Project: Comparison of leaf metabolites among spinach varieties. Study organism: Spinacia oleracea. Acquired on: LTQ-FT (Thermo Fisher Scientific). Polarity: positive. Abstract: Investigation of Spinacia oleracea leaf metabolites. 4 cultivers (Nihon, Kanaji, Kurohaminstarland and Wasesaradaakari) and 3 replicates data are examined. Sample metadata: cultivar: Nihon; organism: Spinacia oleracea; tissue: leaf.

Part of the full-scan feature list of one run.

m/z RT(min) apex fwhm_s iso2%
810.398 9.03 1.4e4 45 -
195.087 9.03 8.2e3 36 -
811.381 9.03 6.6e3 41 -
391.284 9.06 1.6e4 55 -
609.300 9.06 6.4e3 42 -
177.039 9.09 6.6e3 19 -
294.264 9.12 1.5e4 25 -
394.331 9.12 8.5e3 49 -
610.210 9.17 1.1e4 53 -
188.019 9.17 6.9e3 35 -
810.934 9.20 6.0e3 16 -
102.091 9.20 4.8e3 18 -
380.023 9.20 4.7e3 49 -
198.185 9.23 1.3e4 31 -
376.042 9.23 1.3e4 48 -
224.185 9.26 1.5e4 19 -
607.264 9.26 4.8e3 11 -
378.031 9.29 1.5e4 17 -
143.118 9.29 1.3e4 36 -
204.086 9.29 8.0e3 26 -
812.417 9.29 7.1e3 53 -
495.114 9.35 1.7e4 48 -
469.353 9.35 1.3e4 29 -
497.110 9.35 4.9e3 32 -
609.299 9.40 4.6e3 26 -
360.150 9.43 2.8e4 22 -
1140.652 9.43 6.2e3 34 -
252.217 9.46 3.4e3 12 -
143.118 9.49 1.1e4 39 -
352.259 9.49 5.0e3 28 -
810.447 9.49 5.0e3 21 -
207.159 9.49 5.0e3 26 -
377.041 9.52 2.5e4 14 -
493.116 9.52 1.6e4 89 -
236.184 9.55 1.5e4 18 -
612.207 9.55 1.2e4 77 -
541.280 9.55 8.8e3 16 -
382.029 9.55 7.2e3 72 -
236.180 9.55 3.1e3 14 -
198.185 9.58 1.4e4 29 -
1103.702 9.58 4.7e3 8 -
469.353 9.63 1.4e4 25 -
551.351 9.63 7.9e3 21 -
1139.649 9.63 7.9e3 40 -
266.234 9.63 3.8e3 16 -
380.032 9.66 4.0e4 14 -
392.287 9.66 5.6e3 19 -
304.645 9.66 3.4e3 14 -
818.411 9.69 9.6e3 14 -
539.617 9.69 7.3e3 16 -
204.086 9.69 5.5e3 19 -
102.091 9.69 4.5e3 14 -
470.357 9.75 6.3e3 28 -
610.263 9.75 2.6e3 16 -
607.264 9.81 7.8e3 12 -
810.935 9.86 8.4e3 35 -
1495.707 9.94 1.2e4 42 -
377.035 9.94 4.8e3 37 -
380.023 9.97 6.4e3 36 -
392.287 10.00 6.2e3 15 -
615.034 10.03 3.8e4 10 -
377.041 10.03 3.5e4 30 -
791.084 10.03 1.5e4 8 -
239.102 10.08 3.5e4 6 -
391.106 10.11 2.0e4 5 -
376.042 10.11 1.3e4 17 -
236.184 10.14 1.7e4 19 -
294.264 10.17 1.2e4 35 -
304.641 10.17 7.3e3 103 -
223.107 10.20 8.0e3 20 -
230.990 10.20 7.2e3 13 -
609.299 10.20 5.9e3 61 -
379.038 10.22 2.1e4 62 -
224.185 10.25 1.4e4 33 -
102.091 10.25 5.7e3 12 -
143.118 10.30 1.1e4 26 -
332.134 10.33 1.4e4 10 -
812.416 10.33 6.3e3 33 -
182.081 10.36 1.3e4 23 -
1120.726 10.36 6.8e3 19 -
207.159 10.36 6.4e3 26 -
391.284 10.39 1.7e4 38 -
236.184 10.39 1.7e4 16 -
469.353 10.39 1.4e4 17 -
495.113 10.39 1.2e4 38 -
195.087 10.39 8.0e3 24 -
267.236 10.39 6.5e3 26 -
377.041 10.42 2.5e4 12 -
266.228 10.44 5.8e3 30 -
266.234 10.44 5.5e3 25 -
182.081 10.47 1.7e4 11 -
810.879 10.47 1.3e4 109 -
610.263 10.47 5.9e3 40 -
1103.701 10.47 5.9e3 20 -
360.150 10.52 1.5e4 20 -
223.107 10.55 1.5e4 15 -
539.608 10.58 6.8e3 7 -
182.081 10.61 1.7e4 5 -
249.206 10.64 1.8e4 34 -
551.350 10.64 9.9e3 11 -
